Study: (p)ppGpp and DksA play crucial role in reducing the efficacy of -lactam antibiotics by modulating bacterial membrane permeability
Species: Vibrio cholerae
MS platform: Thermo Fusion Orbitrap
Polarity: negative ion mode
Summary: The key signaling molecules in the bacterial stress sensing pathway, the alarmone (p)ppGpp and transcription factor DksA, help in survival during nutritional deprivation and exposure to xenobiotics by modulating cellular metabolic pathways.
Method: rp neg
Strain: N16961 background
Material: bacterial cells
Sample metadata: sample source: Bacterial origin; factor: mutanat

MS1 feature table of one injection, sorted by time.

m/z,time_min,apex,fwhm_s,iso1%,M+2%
332.9791,9.41,2.1e4,9,-,-
378.9851,9.41,1.8e4,7,-,-
298.9763,9.41,1.2e4,7,-,-
342.9799,9.44,1.3e4,9,-,-
336.9893,9.44,1.1e4,16,-,-
364.9849,9.47,2.5e4,20,-,-
409.0105,9.47,2.2e4,37,-,-
493.0291,9.47,1.9e4,39,-,-
336.9730,9.47,1.6e4,23,-,-
441.0163,9.47,1.4e4,43,-,-
499.0198,9.50,3.5e4,52,-,-
432.9917,9.50,3.4e4,55,-,-
428.9973,9.50,3.4e4,43,-,-
330.9994,9.50,2.4e4,23,-,-
467.0333,9.50,1.7e4,45,-,-
463.0385,9.50,1.6e4,37,-,-
499.0397,9.50,1.5e4,16,-,-
400.9854,9.53,3.3e4,46,-,-
380.9963,9.53,3.2e4,23,-,-
503.0144,9.53,3.0e4,50,-,-
533.0416,9.53,2.8e4,52,-,-
384.9903,9.53,2.7e4,41,-,-
479.0134,9.53,2.6e4,50,-,-
439.0189,9.53,2.3e4,37,-,-
476.9979,9.53,2.3e4,50,-,-
401.0217,9.53,2.2e4,43,-,-
381.0151,9.53,2.1e4,39,-,-
609.0174,9.53,2.1e4,48,-,-
509.0234,9.53,1.8e4,61,-,-
495.0446,9.53,1.5e4,34,-,-
565.0114,9.56,3.7e4,55,-,-
583.0020,9.56,3.5e4,52,-,-
447.0073,9.56,3.4e4,53,-,-
508.9856,9.56,3.3e4,52,-,-
493.0101,9.56,3.3e4,46,-,-
399.0059,9.56,3.1e4,37,-,-
439.0013,9.56,2.8e4,57,-,-
495.0075,9.56,2.7e4,66,-,-
387.0059,9.56,2.6e4,36,-,-
661.0303,9.56,2.5e4,41,-,-
559.0206,9.56,2.2e4,59,-,-
457.0288,9.56,2.1e4,30,-,-
645.0182,9.56,1.7e4,62,-,-
407.0143,9.56,1.7e4,48,-,-
627.0276,9.56,1.6e4,66,-,-
419.0123,9.59,3.6e4,34,-,-
550.9957,9.59,3.4e4,54,-,-
352.9840,9.59,2.9e4,41,-,-
368.9792,9.59,2.9e4,34,-,-
456.9915,9.59,2.6e4,55,-,-
438.9826,9.59,2.4e4,46,-,-
485.0240,9.59,2.4e4,52,-,-
513.0353,9.59,2.3e4,48,-,-
412.9852,9.59,2.3e4,43,-,-
486.9835,9.59,2.1e4,57,-,-
547.0572,9.59,2.1e4,43,-,-
491.0135,9.59,2.1e4,54,-,-
174.0019,9.59,2.0e4,39,-,-
389.0053,9.59,1.8e4,14,-,-
541.0300,9.59,1.8e4,52,-,-
160.8420,9.59,1.7e4,7,-,-
631.0026,9.59,1.7e4,59,-,-
433.0278,9.59,1.7e4,20,-,-
525.0355,9.59,1.6e4,37,-,-
470.9887,9.62,3.5e4,46,-,-
482.9886,9.62,3.3e4,48,-,-
461.0039,9.62,3.0e4,45,-,-
521.0048,9.62,3.0e4,54,-,-
518.9897,9.62,2.9e4,59,-,-
427.0009,9.62,2.7e4,46,-,-
511.0198,9.62,2.7e4,39,-,-
413.0043,9.62,2.5e4,75,-,-
527.0140,9.62,2.2e4,70,-,-
442.9953,9.62,2.2e4,66,-,-
507.0257,9.62,2.2e4,43,-,-
476.9795,9.62,2.1e4,45,-,-
378.9814,9.62,1.8e4,9,-,-
489.0353,9.62,1.5e4,25,-,-
531.0260,9.65,3.4e4,46,-,-
529.0107,9.65,3.3e4,55,-,-
632.9990,9.65,3.1e4,36,-,-
404.9967,9.65,3.1e4,37,-,-
488.9984,9.65,3.0e4,52,-,-
348.9902,9.65,2.8e4,12,-,-
431.0124,9.65,2.7e4,39,-,-
545.0415,9.65,2.4e4,50,-,-
568.9865,9.65,2.1e4,45,-,-
395.0136,9.65,2.0e4,62,-,-
593.0426,9.65,1.8e4,41,-,-
521.0226,9.65,1.8e4,34,-,-
591.0267,9.65,1.8e4,46,-,-
517.0299,9.65,1.8e4,50,-,-
461.0229,9.65,1.7e4,52,-,-
549.0359,9.65,1.3e4,23,-,-
416.9965,9.68,3.3e4,41,-,-
497.0043,9.68,3.2e4,52,-,-
323.2594,9.68,3.1e4,11,-,-
449.0030,9.68,3.1e4,36,-,-
565.0478,9.68,2.9e4,41,-,-
414.9818,9.68,2.9e4,18,-,-
545.0048,9.68,2.8e4,64,-,-
715.0388,9.68,2.8e4,37,-,-
647.0511,9.68,2.7e4,30,-,-
593.0234,9.68,2.4e4,52,-,-
611.0334,9.68,2.3e4,48,-,-
477.0171,9.68,2.3e4,62,-,-
459.0072,9.68,2.2e4,45,-,-
711.0273,9.68,2.2e4,36,-,-
643.0396,9.68,2.2e4,37,-,-
530.9893,9.68,2.2e4,64,-,-
613.0123,9.68,2.1e4,70,-,-
653.0052,9.68,2.1e4,43,-,-
659.0512,9.68,2.1e4,32,-,-
649.0300,9.68,1.8e4,30,-,-
673.0304,9.68,1.7e4,30,-,-
677.0053,9.68,1.7e4,36,-,-
483.0250,9.68,1.6e4,25,-,-
675.0457,9.68,1.6e4,30,-,-
474.9820,9.68,1.6e4,41,-,-
691.0211,9.68,1.5e4,39,-,-
677.0249,9.68,1.5e4,29,-,-
615.0450,9.71,3.3e4,45,-,-
552.9918,9.71,3.2e4,37,-,-
647.0147,9.71,3.2e4,43,-,-
663.0264,9.71,3.0e4,39,-,-
824.4679,9.71,2.9e4,41,63,-
450.9825,9.71,2.7e4,46,-,-
585.0176,9.71,2.7e4,37,-,-
557.0233,9.71,2.6e4,37,-,-
451.0186,9.71,2.5e4,36,-,-
679.0210,9.71,2.5e4,36,-,-
603.0083,9.71,2.5e4,41,-,-
643.0202,9.71,2.4e4,39,-,-
635.0146,9.71,2.4e4,46,-,-
494.9886,9.71,2.3e4,39,-,-
661.0110,9.71,1.9e4,34,-,-
488.9795,9.71,1.8e4,45,-,-
650.9905,9.71,1.8e4,36,-,-
598.9960,9.71,1.6e4,73,-,-
553.0285,9.71,1.5e4,23,-,-
160.9760,9.71,1.5e4,45,-,-
418.9762,9.71,1.4e4,30,-,-
665.0416,9.74,3.5e4,32,-,-
469.0093,9.74,3.5e4,34,-,-
563.0322,9.74,3.4e4,46,-,-
629.0240,9.74,3.1e4,46,-,-
561.0168,9.74,3.1e4,39,-,-
514.9950,9.74,3.0e4,45,-,-
579.0270,9.74,3.0e4,52,-,-
457.0095,9.74,3.0e4,34,-,-
434.9872,9.74,3.0e4,37,-,-
430.9951,9.74,2.9e4,68,-,-
525.0165,9.74,2.7e4,39,-,-
577.0114,9.74,2.7e4,50,-,-
595.0021,9.74,2.6e4,48,-,-
526.9952,9.74,2.6e4,43,-,-
600.9926,9.74,2.6e4,43,-,-
665.0053,9.74,2.6e4,39,-,-
558.9827,9.74,2.5e4,39,-,-
520.9857,9.74,2.5e4,41,-,-
538.9955,9.74,2.5e4,41,-,-
597.0544,9.74,2.5e4,39,-,-
501.0169,9.74,2.3e4,54,-,-
425.0045,9.74,2.3e4,57,-,-
562.9956,9.74,2.3e4,61,-,-
444.9917,9.74,2.3e4,54,-,-
480.9926,9.74,2.3e4,71,-,-
422.9878,9.74,2.2e4,45,-,-
539.0138,9.74,2.1e4,54,-,-
693.0365,9.74,2.1e4,41,-,-
575.0142,9.74,2.1e4,48,-,-
627.0449,9.74,2.0e4,36,-,-
523.0193,9.74,2.0e4,41,-,-
575.0326,9.74,1.9e4,45,-,-
567.0268,9.74,1.9e4,46,-,-
591.0084,9.74,1.9e4,54,-,-
495.0272,9.74,1.9e4,82,-,-
629.0600,9.74,1.8e4,30,-,-
573.0173,9.74,1.8e4,39,-,-
641.0237,9.74,1.8e4,34,-,-
579.0636,9.74,1.8e4,23,-,-
462.9823,9.74,1.8e4,32,-,-
661.0666,9.74,1.7e4,30,-,-
471.0252,9.74,1.7e4,27,-,-
709.0484,9.74,1.7e4,11,-,-
644.9994,9.74,1.7e4,46,-,-
402.9809,9.74,1.6e4,21,-,-
581.0428,9.74,1.6e4,20,-,-
498.9839,9.74,1.5e4,41,-,-
555.0264,9.74,1.5e4,23,-,-
663.0087,9.74,1.5e4,57,-,-
605.0236,9.74,1.4e4,20,-,-
685.0109,9.74,1.4e4,32,-,-
623.0328,9.74,1.3e4,25,-,-
573.0356,9.74,1.3e4,9,-,-
631.0200,9.77,3.6e4,41,-,-
701.0233,9.77,3.4e4,39,-,-
613.0293,9.77,3.3e4,43,-,-
649.0107,9.77,3.3e4,43,-,-
571.0017,9.77,2.8e4,52,-,-
